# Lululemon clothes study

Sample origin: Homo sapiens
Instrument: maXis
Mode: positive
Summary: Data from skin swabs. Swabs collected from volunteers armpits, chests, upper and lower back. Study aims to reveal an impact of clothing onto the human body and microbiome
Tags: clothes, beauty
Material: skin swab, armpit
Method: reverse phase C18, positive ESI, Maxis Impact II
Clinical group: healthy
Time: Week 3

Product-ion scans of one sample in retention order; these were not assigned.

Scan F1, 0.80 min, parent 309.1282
#Ion m/z	int
309.129	100.0
201.037	24.4
289.130	23.8
307.191	20.7
189.048	20.1
281.017	20.1
112.045	19.5
182.093	19.5
212.023	19.5
115.106	17.7
165.051	17.7
306.198	17.1
139.034	16.5
167.064	16.5

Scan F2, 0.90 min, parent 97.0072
#Ion m/z	int
97.007	100.0
79.000	44.7

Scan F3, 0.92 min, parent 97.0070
#Ion m/z	int
97.007	100.0
79.013	17.9

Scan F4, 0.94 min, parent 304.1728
#Ion m/z	int
113.059	100.0
175.068	52.3
114.064	35.4
287.142	16.5
187.106	16.0
289.271	16.0
219.131	14.1
221.794	14.1
285.228	14.1
193.091	13.7
287.064	13.2
158.080	12.7
209.149	12.7
211.055	12.7

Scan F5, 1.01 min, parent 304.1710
#Ion m/z	int
113.059	100.0
114.064	11.9
181.048	9.6
250.074	9.6
153.063	9.1
278.168	9.1
116.071	8.6
187.910	8.6
231.060	8.4
249.061	8.1
287.068	7.8
286.178	7.6
269.088	7.3
205.026	7.1

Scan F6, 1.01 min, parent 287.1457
#Ion m/z	int
113.059	100.0
230.089	47.9
265.120	33.9
130.054	31.4
135.027	27.3
157.078	26.4
189.072	26.4
115.951	24.0
212.067	24.0
175.103	23.1
113.108	22.3
117.021	22.3
214.162	22.3
165.028	20.7

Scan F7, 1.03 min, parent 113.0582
#Ion m/z	int
113.060	100.0
107.233	5.0

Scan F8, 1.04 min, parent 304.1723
#Ion m/z	int
113.059	100.0
95.042	17.4
265.146	16.2
159.091	13.8
261.095	13.8
179.076	13.4
259.078	13.4
290.112	13.0
170.039	12.5
207.144	12.1
123.047	11.7
176.009	11.7
271.097	11.7
276.071	11.3

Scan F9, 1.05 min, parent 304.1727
#Ion m/z	int
113.060	100.0
159.092	14.0
114.061	13.7
304.170	12.9
88.078	11.1
102.095	10.0
285.063	10.0
174.972	9.8
276.031	9.2
170.057	8.7
279.080	8.7
130.058	8.4
302.220	8.4
161.051	8.2

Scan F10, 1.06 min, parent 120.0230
#Ion m/z	int
120.024	100.0
91.054	28.4
102.974	26.7
102.014	24.1
102.052	23.3
84.962	19.8
80.981	16.4

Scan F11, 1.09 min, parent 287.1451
#Ion m/z	int
113.060	100.0
211.108	34.8
199.092	23.8
269.014	23.8
195.064	21.9
138.091	20.1
111.080	19.5
215.066	18.9
249.164	18.9
241.030	17.7
103.059	16.5
173.091	16.5
198.088	16.5
113.019	15.9

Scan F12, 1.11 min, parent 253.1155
#Ion m/z	int
253.118	100.0
167.089	24.6
207.081	21.1
120.082	20.6
216.934	20.0
139.074	18.3
83.086	16.6
166.086	16.6
207.113	16.6
235.045	16.6
234.100	16.0
84.040	14.3
163.021	14.3
149.049	13.7

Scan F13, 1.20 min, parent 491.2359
#Ion m/z	int
188.070	100.0
205.096	52.9
189.076	33.7
452.021	26.7
431.312	25.0
208.097	23.3
449.890	22.7
432.949	21.5
123.069	20.9
342.859	20.9
408.983	20.9
265.133	20.3
449.024	19.8
236.097	19.2

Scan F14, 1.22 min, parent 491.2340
#Ion m/z	int
205.096	100.0
188.072	79.6
428.931	23.7
447.984	22.6
454.018	22.6
189.073	22.0
352.259	22.0
426.674	21.0
396.289	20.4
355.117	19.9
229.115	18.8
427.312	18.3
325.930	17.7
446.294	17.7

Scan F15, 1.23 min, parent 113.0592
#Ion m/z	int
113.060	100.0
101.569	5.1

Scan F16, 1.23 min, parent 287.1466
#Ion m/z	int
113.060	100.0
157.083	28.4
188.072	16.6
114.065	16.1
173.083	14.2
174.985	13.7
200.080	13.7
147.077	13.3
210.986	13.3
264.068	12.8
171.059	12.3
262.120	12.3
225.039	11.4
261.099	11.4

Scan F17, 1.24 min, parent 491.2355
#Ion m/z	int
205.096	100.0
188.070	63.0
426.995	22.8
439.668	19.2
206.105	18.7
442.968	18.3
381.958	17.8
417.306	17.8
425.313	17.8
382.753	17.3
484.900	17.3
430.942	16.9
434.658	16.4
449.316	16.4

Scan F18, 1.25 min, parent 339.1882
#Ion m/z	int
188.072	100.0
205.098	83.8
189.075	43.0
337.100	30.9
293.073	17.5
157.071	15.7
188.100	13.9
166.084	13.5
147.116	13.0
173.110	13.0
206.098	13.0
134.043	12.1
159.132	11.7
212.028	11.7

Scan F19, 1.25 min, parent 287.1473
#Ion m/z	int
113.060	100.0
114.065	37.4
198.083	32.2
251.174	27.8
130.059	26.1
144.035	24.4
243.048	22.6
115.942	20.9
185.142	20.9
233.089	20.9
285.118	20.0
225.033	18.3
269.023	18.3
263.136	17.4

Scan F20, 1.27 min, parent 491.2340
#Ion m/z	int
188.067	100.0
205.097	55.2
434.321	14.9
435.339	14.6
405.070	13.8
189.067	13.4
427.241	13.4
283.157	12.7
318.700	12.7
380.946	12.7
428.300	12.3
409.970	11.9
170.052	11.6
206.202	11.6

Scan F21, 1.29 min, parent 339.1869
#Ion m/z	int
188.070	100.0
205.097	52.9
206.103	20.3
337.101	20.3
189.075	16.9
252.213	16.1
233.047	15.7
130.106	13.8
291.094	13.8
330.964	13.0
160.102	12.6
237.945	11.9
293.030	11.5
146.081	11.1

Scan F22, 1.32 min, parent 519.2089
#Ion m/z	int
188.071	100.0
205.098	95.8
482.972	49.2
454.676	35.0
442.998	33.3
382.943	30.8
428.849	30.8
440.658	30.0
475.196	30.0
478.662	30.0
217.078	27.5
467.022	26.7
499.110	26.7
447.005	25.8

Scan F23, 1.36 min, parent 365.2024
#Ion m/z	int
205.098	100.0
188.069	66.9
206.101	31.7
335.928	19.5
312.918	17.8
361.881	14.6
207.064	14.3
229.107	13.9
244.104	12.5
349.260	12.5
117.069	12.2
245.035	12.2
240.107	11.5
231.162	11.2

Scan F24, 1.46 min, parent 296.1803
#Ion m/z	int
183.097	100.0
184.099	23.6
116.072	14.0
86.082	13.6
107.060	12.9
115.112	12.9
136.076	12.5
182.079	12.2
114.080	11.8
181.073	10.0
234.091	9.6
279.064	9.6
143.104	9.2
166.089	9.2

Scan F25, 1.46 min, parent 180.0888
#Ion m/z	int
162.084	100.0
124.053	97.7
180.091	95.4
142.063	72.8
119.081	61.4
129.066	54.6
123.012	50.0
165.062	45.4
138.066	43.2
144.061	40.9
165.090	27.3
171.082	25.0

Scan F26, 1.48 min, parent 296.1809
#Ion m/z	int
183.100	100.0
259.062	15.8
154.102	13.8
257.092	12.6
211.087	12.3
90.055	11.9
86.082	11.1
222.962	11.1
236.051	10.7
154.082	10.3
166.084	10.3
185.115	10.3
93.068	9.9
205.077	9.5

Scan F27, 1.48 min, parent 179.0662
#Ion m/z	int
143.106	100.0
159.972	76.1
162.026	71.7
162.074	71.7
105.031	60.9
124.050	58.7
144.112	56.5
143.090	50.0
162.993	47.8
157.973	45.6
163.044	41.3

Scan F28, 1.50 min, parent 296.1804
#Ion m/z	int
183.098	100.0
249.114	23.6
278.136	22.8
279.034	20.3
182.063	18.7
205.077	18.7
249.042	17.9
166.079	16.3
255.998	13.8
263.987	13.0
277.091	13.0
178.134	11.4
163.979	9.8
136.070	8.9

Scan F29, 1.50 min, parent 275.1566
#Ion m/z	int
257.150	100.0
231.079	49.7
147.080	31.5
112.085	24.8
259.056	23.5
275.158	23.5
163.057	22.8
129.067	20.8
125.095	20.1
237.099	19.5
239.087	19.5
188.031	18.1
240.113	18.1
257.041	18.1

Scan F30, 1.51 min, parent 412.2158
#Ion m/z	int
156.073	100.0
412.218	52.2
183.099	49.2
349.933	49.2
171.077	41.0
341.936	35.8
276.902	33.6
354.250	29.1
157.078	27.6
249.092	27.6
344.953	27.6
362.272	27.6
369.961	27.6
359.925	26.9

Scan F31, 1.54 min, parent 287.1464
#Ion m/z	int
113.060	100.0
114.072	24.3
129.063	24.3
112.113	23.0
114.050	20.9
99.085	20.3
285.131	18.9
130.054	18.2
143.121	18.2
229.039	18.2
205.029	17.6
253.046	16.9
271.038	16.9
113.100	16.2

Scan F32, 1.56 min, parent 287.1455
#Ion m/z	int
113.061	100.0
251.020	22.9
114.061	20.9
247.116	19.6
205.063	17.7
135.045	16.3
173.986	16.3
151.074	15.7
182.154	15.7
287.149	15.7
261.134	15.0
250.890	14.4
229.151	13.7
229.081	13.1

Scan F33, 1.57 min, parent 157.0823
#Ion m/z	int
157.084	100.0
123.080	50.4
141.089	32.7
84.049	31.0
148.052	31.0
125.005	29.2
116.976	20.3
115.073	19.5
139.075	18.6
141.056	17.7
137.874	5.3

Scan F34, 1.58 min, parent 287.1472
#Ion m/z	int
113.061	100.0
107.101	20.2
114.059	17.9
247.924	17.3
285.124	17.3
159.074	15.5
269.133	15.5
111.073	14.9
114.091	14.3
118.086	14.3
225.090	13.1
93.066	12.5
179.140	11.9
183.104	11.3

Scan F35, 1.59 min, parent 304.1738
#Ion m/z	int
113.061	100.0
114.070	23.3
114.050	22.0
284.140	22.0
113.036	20.8
173.102	20.8
229.102	20.8
213.065	18.2
260.057	18.2
111.078	17.0
130.059	17.0
151.035	17.0
154.999	17.0
276.137	16.4

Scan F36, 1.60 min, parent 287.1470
#Ion m/z	int
113.059	100.0
123.080	34.7
250.960	32.3
171.106	23.4
240.101	23.4
285.131	23.4
209.104	22.6
187.117	18.5
259.133	18.5
141.058	17.7
229.154	17.7
253.160	17.7
173.104	16.9
240.045	16.1

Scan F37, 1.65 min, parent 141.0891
#Ion m/z	int
97.065	100.0
141.089	67.5
108.016	30.2
98.066	27.8
123.081	27.8
125.098	27.8
98.956	24.6
100.083	22.2
120.026	18.2
113.097	17.5
123.047	16.7
122.038	15.9
124.012	15.9
117.116	10.3

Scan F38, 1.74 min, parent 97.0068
#Ion m/z	int
97.008	100.0
78.999	50.9

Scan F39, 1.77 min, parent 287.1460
#Ion m/z	int
113.059	100.0
130.057	25.7
148.064	25.7
97.028	25.0
204.143	25.0
269.049	24.3
123.078	22.9
159.076	21.4
190.074	21.4
115.065	19.3
191.110	19.3
268.027	18.6
153.078	17.9
114.093	17.1

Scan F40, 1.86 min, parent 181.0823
#Ion m/z	int
181.082	100.0
125.079	34.7
134.061	30.6
105.031	28.1
139.965	27.3
141.958	27.3
108.026	24.8
153.093	24.8
100.047	22.3
165.091	22.3
155.070	21.5
159.961	21.5
123.049	20.7
135.077	19.8

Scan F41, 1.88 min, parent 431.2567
#Ion m/z	int
431.261	100.0
239.140	31.4
175.116	25.1
233.083	21.8
257.148	19.2
311.253	17.7
384.062	17.0
111.081	16.6
332.252	15.5
340.951	15.1
367.116	15.1
378.873	15.1
332.934	14.8
370.965	14.8

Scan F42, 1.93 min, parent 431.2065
#Ion m/z	int
257.150	100.0
275.161	59.2
111.080	41.7
219.062	39.9
201.055	32.7
183.040	32.1
276.125	32.1
130.048	27.0
239.140	25.8
269.081	20.7
227.031	20.1
185.024	19.5
221.088	15.6
233.076	15.6

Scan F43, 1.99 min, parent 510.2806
#Ion m/z	int
275.160	100.0
257.149	93.8
236.132	15.4
276.162	13.8
297.142	13.0
258.153	11.6
122.028	10.4
129.068	10.3
128.104	10.2
239.137	10.0
111.079	9.6
240.123	8.4
130.050	6.4
298.147	5.7

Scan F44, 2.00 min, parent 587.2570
#Ion m/z	int
313.114	100.0
587.263	61.6
297.141	54.4
518.080	44.8
450.672	44.0
346.271	38.4
466.984	38.4
373.088	37.6
316.185	36.0
418.340	35.2
491.006	34.4
545.062	34.4
467.681	33.6
547.189	33.6

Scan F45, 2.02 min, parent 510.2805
#Ion m/z	int
275.157	100.0
313.126	55.0
257.152	45.0
411.012	43.3
319.121	38.3
194.128	37.5
236.128	37.5
211.110	35.8
297.139	35.8
465.685	31.7
192.022	30.0
305.136	30.0
332.924	29.2
335.265	29.2

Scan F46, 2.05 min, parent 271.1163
#Ion m/z	int
271.118	100.0
212.065	22.6
133.055	15.1
139.078	14.3
253.091	14.3
253.049	13.5
198.077	13.1
87.101	12.7
155.073	12.7
209.069	12.7
228.113	10.7
162.051	10.3
169.065	9.5
180.058	9.5

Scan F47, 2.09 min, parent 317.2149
#Ion m/z	int
317.218	100.0
150.064	13.7
172.108	10.7
116.071	10.5
215.111	9.8
299.212	9.0
120.081	8.8
200.103	8.6
159.066	7.8
155.083	7.6
266.159	7.4
299.116	6.8
199.145	6.6
219.045	6.6

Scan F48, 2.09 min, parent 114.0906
#Ion m/z	int
114.092	100.0
97.046	13.4

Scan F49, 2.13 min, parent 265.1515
#Ion m/z	int
265.151	100.0
166.088	14.8
130.049	13.7
120.078	11.9
115.073	11.1
203.972	9.7
239.123	9.2
129.059	8.9
214.176	8.9
136.082	8.6
249.114	8.6
229.057	8.4
247.127	8.4
84.040	7.8

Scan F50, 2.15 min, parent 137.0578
#Ion m/z	int
137.060	100.0
94.042	27.7
121.041	26.9
123.038	23.1
105.031	21.5
102.942	18.5
122.031	18.5
103.075	12.3
130.099	4.6

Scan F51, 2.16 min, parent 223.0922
#Ion m/z	int
223.095	100.0
205.074	24.8
141.958	21.9
161.107	21.9
207.107	21.9
99.041	20.4
107.086	20.4
179.162	19.7
197.066	19.0
95.040	18.2
97.956	18.2
105.068	18.2
136.116	18.2
159.969	18.2

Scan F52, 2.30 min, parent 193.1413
#Ion m/z	int
117.091	100.0
163.075	44.8
174.988	33.6
151.947	32.8
175.025	31.9
156.059	31.0
138.047	30.2
99.071	26.7
174.969	26.7
133.069	23.3
176.977	22.4
101.089	21.6
175.131	20.7
153.115	18.1

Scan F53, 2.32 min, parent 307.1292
#Ion m/z	int
307.132	100.0
162.021	73.0
179.048	67.4
164.019	12.2
76.020	11.2
116.014	11.2
214.096	10.4
288.155	9.9
290.110	9.9
111.082	9.5
146.011	7.9
289.123	7.9
181.040	7.6
230.004	7.6

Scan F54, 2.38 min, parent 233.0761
#Ion m/z	int
233.079	100.0
198.964	26.4
216.137	24.0
154.090	22.5
188.039	22.5
222.091	22.5
193.014	21.7
217.107	20.2
123.083	19.4
186.094	18.6
118.047	17.8
173.089	17.1
139.076	16.3
76.038	15.5

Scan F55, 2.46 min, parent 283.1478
#Ion m/z	int
283.150	100.0
265.139	31.6
249.153	11.4
162.019	10.1
119.046	9.3
125.061	9.3
196.083	8.8
114.061	8.3
99.042	8.0
251.234	8.0
223.134	7.8
209.121	7.5
86.925	7.3
111.069	7.3

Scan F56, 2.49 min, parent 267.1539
#Ion m/z	int
267.156	100.0
249.107	19.6
251.125	14.0
149.001	13.2
250.131	12.3
249.152	12.0
101.067	11.7
162.023	10.5
202.107	10.5
233.071	10.2
204.119	9.9
185.115	9.6
191.084	9.6
99.047	9.4

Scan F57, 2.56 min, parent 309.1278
#Ion m/z	int
309.131	100.0
165.088	12.3
177.105	11.8
115.065	11.3
250.084	11.0
183.097	10.0
107.085	9.7
162.019	9.7
221.131	9.5
307.158	8.7
123.054	8.4
127.078	8.4
104.073	8.2
195.034	8.2

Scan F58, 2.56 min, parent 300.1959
#Ion m/z	int
300.197	100.0
149.062	69.2
245.114	40.4
267.119	38.4
123.120	37.0
102.092	34.3
141.075	26.0
194.140	25.3
171.116	24.7
174.070	24.0
254.090	23.3
101.060	22.6
208.049	21.9
283.163	21.9

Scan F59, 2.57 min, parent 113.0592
#Ion m/z	int
113.061	100.0
95.077	14.4

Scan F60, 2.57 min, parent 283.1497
#Ion m/z	int
283.154	100.0
265.143	31.9
202.100	15.6
123.112	12.2
119.088	9.9
281.148	9.9
124.119	9.6
143.098	9.6
165.090	9.6
194.090	9.3
95.085	9.0
213.164	8.4
225.111	8.4
247.079	8.4
